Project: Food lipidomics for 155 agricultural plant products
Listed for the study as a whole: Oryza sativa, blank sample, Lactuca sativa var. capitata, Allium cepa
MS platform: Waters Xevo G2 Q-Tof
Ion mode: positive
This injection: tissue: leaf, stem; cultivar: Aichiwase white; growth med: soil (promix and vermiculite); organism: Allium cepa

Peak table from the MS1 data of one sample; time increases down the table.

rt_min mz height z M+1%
10.44 979.712 5.9e2 - -
10.44 978.726 5.5e2 - -
10.44 715.532 5.0e2 - -
10.44 969.923 3.7e2 - -
10.44 1016.755 3.7e2 - -
10.44 630.592 3.1e2 - -
10.44 890.837 2.8e2 - -
10.46 977.711 1.4e3 - -
10.46 536.434 5.3e2 1 48
10.46 151.121 2.8e2 - -
10.47 782.584 4.5e2 1 46
10.47 956.907 4.2e2 - -
10.47 714.520 3.7e2 - -
10.47 167.034 5.9e2 - -
10.47 967.923 4.0e2 - -
10.47 338.339 4.6e2 - -
10.48 551.550 8.1e2 - -
10.48 575.507 3.1e2 - -
10.48 915.692 3.7e2 - -
10.48 171.152 3.5e2 - -
10.48 838.842 3.4e2 - -
10.48 851.859 3.4e2 - -
10.48 118.090 3.0e2 - -
10.49 1205.048 4.2e2 - -
10.49 712.505 2.9e2 - -
10.49 873.583 4.5e2 - -
10.50 926.862 1.2e3 - -
10.50 551.558 6.2e2 - -
10.50 568.572 5.4e2 - -
10.50 967.899 3.7e2 - -
10.50 427.378 2.9e2 - -
10.50 780.555 2.7e2 - -
10.50 914.883 1.6e3 - -
10.50 866.861 7.5e2 - -
10.50 568.579 5.2e2 - -
10.50 955.886 4.1e2 - -
10.50 241.196 3.4e2 - -
10.50 871.572 1.0e3 - -
10.50 913.701 3.2e2 - -
10.50 716.514 3.1e2 - -
10.51 948.887 9.7e2 - -
10.51 188.958 7.6e2 - -
10.51 125.108 3.3e2 - -
10.51 207.157 3.2e2 - -
10.51 690.507 7.1e2 - -
10.51 865.844 6.6e2 - -
10.51 392.293 4.9e2 - -
10.51 850.849 4.7e2 - -
10.51 913.845 4.4e2 - -
10.51 111.091 4.2e2 - -
10.52 1220.050 8.5e2 1 37
10.52 872.575 7.6e2 - -
10.52 865.856 5.0e2 - -
10.52 851.832 3.9e2 - -
10.52 980.935 5.5e2 - -
10.52 895.549 4.1e2 - -
10.52 913.679 3.8e2 - -
10.52 977.714 3.6e2 - -
10.53 1219.038 6.9e2 - -
10.53 872.553 3.8e2 - -
10.53 986.907 2.7e2 - -
10.54 149.024 1.0e3 - -
10.54 190.951 8.8e2 - -
10.54 893.559 5.5e2 - -
10.54 978.903 1.6e3 1 60
10.54 850.814 3.3e2 - -
10.54 830.776 3.1e2 - -
10.55 167.033 1.1e3 - -
10.55 758.573 5.2e2 - -
10.55 241.206 4.7e2 - -
10.55 129.103 4.5e2 - -
10.55 536.432 6.9e2 - -
10.55 1221.033 3.5e2 - -
10.56 782.571 6.1e2 - -
10.56 1012.916 2.7e2 - -
10.56 111.093 2.9e2 - -
10.57 1221.048 3.1e2 - -
10.57 974.903 3.7e2 - -
10.57 1007.939 3.1e2 1 76
10.58 392.299 2.8e2 - -
10.58 198.160 4.1e2 - -
10.58 1004.972 3.1e2 - -
10.59 695.464 3.1e2 - -
10.59 1005.940 3.0e2 - -
10.59 966.904 1.4e3 1 64
10.60 188.960 8.2e2 - -
10.60 419.319 3.6e2 - -
10.60 893.536 8.5e2 - -
10.60 782.557 3.2e2 - -
10.60 537.431 3.0e2 - -
10.60 782.572 6.4e2 1 52
10.60 279.159 5.6e2 - -
10.61 169.133 3.5e2 - -
10.62 758.540 4.4e2 - -
10.63 241.201 3.6e2 - -
10.63 871.573 1.0e3 - -
10.63 967.895 8.8e2 - -
10.63 536.438 7.3e2 - -
10.63 688.492 3.9e2 - -
10.64 714.486 5.8e2 - -
